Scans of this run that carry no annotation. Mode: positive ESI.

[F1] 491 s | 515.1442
177.0548 999
147.0451 494
178.0609 132
148.0467 71
303.0930 52
145.0305 47
119.0506 44
167.1032 34
497.1465 29
127.0329 27

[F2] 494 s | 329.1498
149.0956 999
121.1036 191
81.0714 191
93.0690 168
150.0992 117
97.0264 103
85.0292 91
69.0337 84
79.0543 77
167.1047 76
111.0435 70
81.0318 60
127.0389 54
293.1353 52
93.0365 49
109.0290 47
131.0835 41
95.0853 32
237.0791 30
125.0607 24
173.1405 21
145.0508 21
65.0368 20

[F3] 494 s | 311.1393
149.0956 999
93.0699 557
121.1012 470
79.0541 259
97.0286 144
85.0276 133
69.0330 113
167.1080 84
150.0996 79
93.0335 79
127.0385 77
81.0322 75
91.0547 55
111.0406 53
122.1087 53
107.0491 47
105.0700 46
109.0297 44
107.0835 43
131.0873 41
125.0601 40
77.0392 35
81.0670 31
94.0759 28
99.0428 27
83.0486 27
98.0297 26
121.0640 22

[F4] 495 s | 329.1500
149.0964 999
121.1012 317
93.0701 234
81.0690 198
85.0282 121
150.1010 106
111.0441 100
79.0538 95
97.0293 94
167.1067 83
69.0339 79
93.0347 72
81.0329 72
127.0393 65
293.1420 62
109.0285 60
122.1022 35
139.1100 33
149.1547 33
99.0450 33
125.0619 26
145.0492 22
105.0688 21
82.0717 21
107.0869 20

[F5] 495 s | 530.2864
167.1063 999
149.0960 995
329.1577 631
311.1509 518
293.1399 226
150.0969 164
168.1101 148
81.0705 143
312.1560 134
330.1629 130
145.0476 80
139.1102 66
127.0367 64
111.0433 49
294.1350 48
69.0317 40
121.1054 32
227.1687 32
321.1184 26
331.1761 24
348.1684 24
256.7928 24
148.8253 23

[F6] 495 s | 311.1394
149.0959 999
93.0699 788
79.0541 473
121.1015 473
167.1072 140
69.0336 132
150.0974 125
85.0288 122
97.0288 110
131.0865 97
81.0697 95
81.0325 94
111.0440 93
105.0695 81
127.0390 71
109.0306 62
93.0338 59
94.0741 56
91.0551 53
99.0453 49
67.0557 39
107.0515 35
125.0594 35
77.0371 34
122.1031 33
95.0879 27
107.0862 27
132.0871 25

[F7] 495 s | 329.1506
149.0961 999
121.1013 315
93.0695 229
81.0699 169
150.0998 126
85.0280 109
93.0327 108
167.1062 94
111.0444 93
81.0325 85
79.0539 83
97.0284 74
109.0288 64
69.0317 60
127.0389 55
293.1394 43
99.0441 38
122.1058 37
145.0527 29
105.0699 25
91.0552 21
107.0499 20

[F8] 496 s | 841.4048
311.1480 999
329.1577 373
621.2905 339
149.0972 244
167.1063 215
312.1521 191
275.1275 146
293.1390 136
639.3039 114
622.2960 107
585.2732 83
603.2805 80
330.1631 67
459.2411 61
640.3071 57
477.2450 49
347.1707 40
657.3145 35
419.1724 32
150.1019 26
586.2792 26
276.1335 24
331.1730 23
604.2759 23
658.3090 20

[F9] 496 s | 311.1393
149.0966 999
93.0696 686
121.1019 470
79.0542 312
97.0278 167
69.0343 144
150.0981 138
85.0273 135
81.0323 107
167.1050 104
111.0453 98
109.0276 92
131.0849 74
93.0336 69
91.0555 65
94.0731 59
107.0483 57
127.0419 54
77.0377 49
122.1049 42
81.0685 41
105.0696 39
95.0860 36
67.0546 33
99.0420 31
168.1044 28
83.0485 20

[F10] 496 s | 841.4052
311.1485 999
329.1605 334
621.2890 289
149.0962 226
312.1521 167
167.1089 152
639.2973 147
293.1385 122
275.1278 119
603.2779 110
622.2975 107
459.2366 77
330.1624 67
477.2462 65
585.2712 60
347.1676 59
640.3087 50
419.1704 30
623.2923 27
657.3239 24
604.2797 23
150.1029 22
127.0398 21
276.1346 21

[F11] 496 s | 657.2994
311.1475 999
149.0965 939
167.1064 569
329.1590 305
293.1385 189
312.1500 181
150.1017 108
275.1285 93
330.1669 71
621.2800 68
168.1105 60
459.2473 55
622.2840 49
585.2617 48
419.1683 47
93.0692 44
121.1003 43
586.2681 39
639.3206 38
81.0676 38
603.2775 34
127.0389 33
460.2392 27
657.3066 26
478.2494 24
604.3383 23
294.1458 21
477.2405 20

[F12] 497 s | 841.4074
311.1495 999
329.1587 380
621.2894 349
149.0963 283
167.1078 166
312.1549 144
293.1388 117
639.3037 110
275.1291 110
622.2917 108
585.2713 79
459.2383 67
330.1642 60
347.1673 59
640.3016 53
603.2795 52
477.2512 51
419.1706 39
604.2830 37
276.1308 28
623.3005 22
586.2692 22
460.2560 21

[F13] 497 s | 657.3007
149.0964 999
311.1487 988
167.1066 556
329.1614 251
312.1517 199
275.1267 138
293.1385 132
150.1000 129
621.2927 94
168.1089 90
81.0688 72
459.2449 72
121.1015 65
127.0369 45
294.1363 37
495.2366 34
477.2602 33
460.2379 33
419.1632 32
313.1614 27
585.2630 27
622.2824 27
330.1589 26
603.3011 25
639.3079 25
109.0265 23
657.3002 22
604.2979 21

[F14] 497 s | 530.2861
167.1066 999
149.0955 962
329.1592 613
311.1493 534
293.1391 195
81.0696 132
312.1541 102
168.1121 78
330.1752 70
150.1003 67
121.1006 66
127.0392 57
145.0503 55
139.1104 45
294.1418 42
237.0760 38
97.0284 32
331.1627 31
111.0426 23
93.0673 22

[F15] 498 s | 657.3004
149.0963 999
311.1488 954
167.1063 548
329.1614 265
312.1531 179
293.1394 163
275.1277 142
150.1006 101
81.0682 66
621.3015 59
330.1573 53
459.2422 51
121.1001 45
294.1409 41
127.0410 38
168.1136 38
477.2466 30
603.2856 29
622.2969 28
419.1665 27
639.3141 26
313.1595 24
460.2464 22
585.2972 22
145.0499 21
441.2236 21

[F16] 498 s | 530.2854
149.0960 999
167.1064 944
311.1491 630
329.1611 598
293.1376 187
81.0706 152
168.1095 122
330.1615 119
312.1529 117
150.0982 86
145.0488 60
121.1006 56
97.0285 47
127.0376 45
139.1125 42
111.0444 35
313.1533 32
93.0681 24
331.1723 21
82.0732 20

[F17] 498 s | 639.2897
149.0953 999
311.1479 515
167.1073 193
293.1373 113
329.1597 93
312.1512 89
150.1046 76
275.1308 51
459.2306 41
127.0403 41
168.1102 39
294.1412 35
621.2744 26
149.1513 26
121.0999 25
81.0321 25
622.3398 22
93.0743 20

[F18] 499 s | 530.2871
167.1068 999
149.0967 812
329.1602 708
311.1511 596
81.0707 196
293.1405 181
168.1092 133
330.1606 112
150.1018 111
312.1555 96
121.1036 73
145.0520 73
127.0376 49
139.1118 39
97.0282 33
93.0693 30
294.1440 25
237.0754 24
82.0760 22

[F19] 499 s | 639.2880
149.0959 999
311.1483 513
167.1095 215
293.1408 144
312.1517 109
150.0990 88
329.1619 83
459.2511 61
81.0686 56
93.0703 56
121.1028 33
168.1065 33
145.0508 32
275.1331 28
127.0423 27
621.2935 23
125.0564 23
603.3131 22
294.1309 21
585.2507 21

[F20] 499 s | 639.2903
149.0958 999
311.1497 557
167.1058 260
293.1389 117
312.1522 92
150.0995 80
329.1598 78
275.1269 50
459.2368 44
81.0681 41
168.1104 38
93.0705 32
127.0373 31
603.2811 26
460.2239 25
621.3375 25
294.1506 24
419.1733 24
121.1041 23
621.2784 23

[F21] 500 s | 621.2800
149.0958 999
311.1454 201
167.1070 184
150.1018 99
293.1490 89
81.0656 68
93.0687 53
275.1206 50
109.0258 42
459.2365 40
276.1376 38
121.1018 37
165.1025 36
603.2863 36
145.0545 34
127.0455 33
312.1502 32
111.0598 32
400.1820 30
257.1151 29
223.1414 27
604.2983 27
81.0349 26
585.2938 25

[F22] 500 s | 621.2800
149.0959 999
311.1468 290
150.1001 147
167.1061 129
121.1019 99
293.1380 93
275.1321 81
312.1593 58
81.0320 46
325.1259 46
109.0265 41
257.1225 38
585.3146 34
91.0510 34
621.2878 34
167.1541 33
127.0358 32
93.0694 32
311.2641 29
79.0888 27

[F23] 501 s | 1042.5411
530.2984 999
329.1599 958
311.1477 427
531.3032 235
330.1648 161
347.1657 88
513.2708 88
167.1089 75
495.2538 65
293.1396 53
532.3046 50
312.1527 49
514.2686 45
330.2668 40
496.2834 26
789.3668 26
313.1917 25
331.1712 24
348.1632 24

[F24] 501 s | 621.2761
149.0977 999
311.1509 283
167.1059 145
150.1000 137
293.1414 102
127.0410 70
93.0707 64
79.0533 63
275.1313 62
121.0992 48
177.0569 43
247.1330 42
257.1166 42
109.0223 41
294.1418 39
111.0419 37
419.1600 36
312.1420 34
223.1333 32
408.3061 31

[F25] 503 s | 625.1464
177.0557 999
178.0573 147
287.0547 117
339.1103 83
321.0947 66
147.0482 51
288.0687 31
127.0426 27
353.0944 25
178.1575 24
291.0994 24
145.0344 22
195.0607 22

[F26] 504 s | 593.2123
177.0542 999
353.0938 133
149.0950 107
178.0554 88
399.1586 79
325.1257 75
427.1266 52
223.1357 26
121.1000 25
325.1799 24
147.0412 23

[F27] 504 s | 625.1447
177.0549 999
147.0449 217
287.0566 161
178.0565 128
339.1065 111
317.0682 69
321.1016 60
145.0256 48
148.0466 32
291.0842 29
195.0616 28
309.1049 25
340.1104 22
165.0573 22

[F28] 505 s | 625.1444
177.0545 999
147.0433 962
317.0665 182
287.0574 144
178.0589 138
339.1057 123
309.0987 120
148.0489 102
291.0890 84
321.0989 77
165.0527 55
318.0595 40
339.1594 38
145.0261 30
292.0897 25
340.1093 23
325.1372 22
288.0605 21
310.0948 20

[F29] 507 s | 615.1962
149.0949 999
287.0561 976
167.1059 665
81.0696 427
311.1484 424
329.1633 259
293.1397 176
121.0992 149
150.0974 117
288.0586 108
330.1653 74
168.1138 73
293.1913 63
285.1100 59
139.1093 53
97.0328 51
312.1604 49
289.0510 49

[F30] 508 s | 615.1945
149.0957 999
287.0549 946
167.1065 622
329.1583 330
81.0695 286
311.1464 248
293.1389 204
150.0984 175
288.0612 171
121.1029 149
168.1144 113
330.1656 66
312.1506 54
145.0510 47
294.1418 40
93.0721 40
329.0746 37
127.0408 35
81.0359 34
139.1124 33
289.0568 32
287.2043 31
313.1567 30
168.1542 28
97.0293 26
237.0867 25
395.1237 25

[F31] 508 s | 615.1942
149.0955 999
287.0550 886
167.1066 848
81.0693 392
311.1509 308
329.1616 228
293.1394 214
288.0536 157
121.1001 141
150.0967 115
168.1104 109
145.0487 53
330.1654 44
294.1410 43
312.1539 35
127.0365 32
139.1203 31
329.0645 29
97.0281 26
289.0647 24
237.0764 23
79.0517 22
269.1458 21
223.1156 20

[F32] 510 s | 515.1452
177.0543 999
147.0421 459
178.0590 114
145.0276 59
329.1521 44
167.1089 35
148.0491 31
65.0343 26
311.1147 23
321.0921 23
165.0428 21

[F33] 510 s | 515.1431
177.0551 999
147.0444 302
178.0591 104
145.0287 53
148.0485 29
149.0986 25

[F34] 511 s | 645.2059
317.0641 999
149.0958 976
167.1067 740
311.1477 316
329.1599 268
81.0695 255
318.0685 193
293.1364 177
150.0987 165
168.1121 104
121.1008 82
139.1113 69
312.1578 64
82.0721 41
145.0484 40
294.1485 40
330.1600 38
319.0612 24
331.1520 23
105.0649 22

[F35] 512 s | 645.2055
317.0659 999
149.0969 849
167.1068 742
329.1604 392
311.1469 311
81.0702 269
318.0685 200
293.1383 165
121.1026 125
150.0986 80
312.1524 67
168.1120 64
330.1635 55
139.1124 53
127.0384 42
93.0704 35
111.0425 30
294.1480 26
82.0747 24
319.0767 22
79.0542 21
97.0261 21

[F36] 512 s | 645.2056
317.0659 999
149.0961 862
167.1074 684
329.1600 352
81.0697 276
311.1489 269
318.0673 209
293.1379 197
121.1004 103
150.1006 88
168.1108 84
330.1630 51
139.1131 45
294.1416 37
312.1549 31
82.0742 30
127.0387 28
93.0680 26
111.0436 24
319.0706 24
237.0738 20

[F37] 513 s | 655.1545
177.0541 999
317.0648 136
339.1094 111
178.0594 103
321.0964 94
145.0300 27
318.0755 21

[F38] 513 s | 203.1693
105.0701 999
91.0559 600
119.0861 589
147.1148 514
133.1023 440
95.0867 342
145.1019 335
81.0705 330
93.0733 305
121.1011 288
107.0887 268
109.1013 258
79.0547 188
67.0526 154
131.0942 125
148.1207 124
160.1301 123
159.1134 120
161.1301 106
132.0883 94
120.0898 92
173.1289 88
69.0695 87
117.0706 83
77.0377 78
106.0775 78
144.0898 61
96.0887 60

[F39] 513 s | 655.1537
177.0546 999
317.0666 140
178.0577 104
339.1057 103
321.0981 87
145.0289 47
318.0682 33

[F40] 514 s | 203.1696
105.0703 999
119.0853 697
147.1177 432
91.0549 412
81.0700 377
133.1021 322
145.0996 296
107.0858 280
93.0703 241
95.0877 227
161.1310 204
109.1014 166
160.1227 164
121.1020 161
79.0543 158
67.0559 137
123.1130 133
69.0706 115
159.1124 112
83.0853 109
117.0690 103
131.0862 84
120.0932 82
148.1178 72
160.0547 66
173.1366 63
146.1035 62
108.0831 53

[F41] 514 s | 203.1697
105.0710 999
119.0842 952
147.1163 507
93.0715 410
81.0694 404
133.0997 381
91.0532 379
95.0866 301
109.1003 283
107.0850 272
69.0694 257
145.1018 224
161.1309 215
117.0717 198
160.1221 153
131.0899 135
67.0535 128
121.1086 120
173.1419 113
159.1187 96
120.0857 94
79.0551 88
148.1174 73
115.0614 72
96.0870 69
160.0564 67
77.0379 61
146.1038 60

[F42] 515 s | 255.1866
159.1171 999
85.0643 733
201.1647 286
161.1328 265
105.0685 264
119.0861 234
135.1153 222
95.0854 209
175.1475 189
177.1636 179
125.0964 160
131.0825 152
107.0888 150
219.1753 146
93.0717 131
133.1023 103
160.1214 101
145.1036 99
149.1358 83
109.1014 70
121.1033 70
177.1256 70
71.0481 63
202.1708 62
111.0806 59
81.0691 56
173.1329 54
136.1192 48

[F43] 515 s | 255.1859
159.1179 999
85.0640 794
201.1634 445
161.1320 360
135.1162 270
119.0843 226
105.0689 225
160.1193 216
107.0865 172
93.0699 169
175.1462 151
95.0864 140
177.1640 140
219.1766 137
125.0983 130
149.1318 119
121.1016 102
133.1027 88
145.1028 82
162.1364 75
71.0491 72
109.1029 72
81.0684 68
83.0855 67
131.0868 64
191.1429 64
173.1289 46
163.1113 45

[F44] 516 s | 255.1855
159.1166 999
85.0643 715
161.1326 357
201.1667 305
105.0706 224
135.1183 216
119.0866 183
175.1498 163
95.0849 162
160.1195 159
177.1645 144
133.1023 135
125.0967 119
121.0995 117
219.1723 115
93.0687 104
145.1005 104
107.0872 103
71.0486 84
149.1343 83
202.1667 79
131.0827 65
109.1024 55
83.0871 46
173.1293 46
117.0686 45
81.0693 44
157.1070 42

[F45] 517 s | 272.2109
159.1161 999
85.0644 599
161.1331 560
201.1667 310
160.1206 204
135.1150 173
95.0859 159
177.1644 132
107.0833 126
125.0963 122
119.0874 111
93.0664 110
219.1748 108
149.1314 101
175.1516 91
202.1645 86
121.1005 85
71.0615 77
219.2269 75
162.1349 74
133.1021 70
191.1814 67
109.1026 60
113.0930 60
111.0813 57
105.0711 52
145.0988 50
112.0895 50

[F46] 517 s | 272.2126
159.1179 999
85.0664 691
161.1303 555
201.1624 419
160.1199 296
219.1755 251
177.1617 242
119.0868 200
105.0688 176
135.1168 174
175.1523 168
71.0479 151
133.0979 121
145.1055 119
121.1003 97
162.1319 93
95.0887 84
69.0686 72
107.0857 72
131.0935 67
93.0673 64
149.1297 62
202.1739 62
81.0716 56
83.0851 54
163.1084 52
220.1814 51
125.0978 47

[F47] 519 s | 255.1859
159.1174 999
161.1310 539
85.0647 481
135.1185 316
105.0688 240
95.0856 228
175.1473 186
119.0852 181
177.1621 180
201.1625 138
121.0989 133
125.0975 129
133.1007 121
160.1150 118
81.0679 110
93.0700 109
83.0847 102
107.0860 100
149.1318 90
71.0486 65
69.0686 61
109.0994 60
147.1158 57
219.1729 55
145.1041 48
173.1319 47
120.0915 47
178.1496 44

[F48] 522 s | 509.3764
237.1845 999
219.1737 550
238.1873 163
220.1769 96
255.2024 90
177.0554 69
201.1673 67
163.0337 41
206.0904 35
121.1125 32
219.1017 31

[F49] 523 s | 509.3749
237.1836 999
219.1761 751
255.1968 180
238.1919 121
177.0587 75
163.0334 67
220.1806 67
219.2592 46
201.1649 41
337.0623 39
85.0740 37
236.9600 35

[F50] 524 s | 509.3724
237.1863 999
219.1744 794
238.1879 186
220.1765 145
177.0530 129
255.1947 106
201.1711 41
222.2253 39
247.0993 37

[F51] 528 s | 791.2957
163.0393 999
149.0968 355
167.1059 349
491.1960 304
293.1351 156
473.1780 155
309.1019 137
474.1882 135
311.1567 114
492.1998 108
457.2150 96
277.1432 86
275.1266 81
294.1164 70
307.0802 69
164.0441 67
619.2914 65
514.6202 61
317.0529 58
637.2308 56

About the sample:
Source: Eremophila youngii
Mass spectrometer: micrOTOF-Q II
Preparation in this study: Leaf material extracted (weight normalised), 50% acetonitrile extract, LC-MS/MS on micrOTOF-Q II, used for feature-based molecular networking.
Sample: setting: eremean; material: leaf extract; phylogenetic clade: h3
Study: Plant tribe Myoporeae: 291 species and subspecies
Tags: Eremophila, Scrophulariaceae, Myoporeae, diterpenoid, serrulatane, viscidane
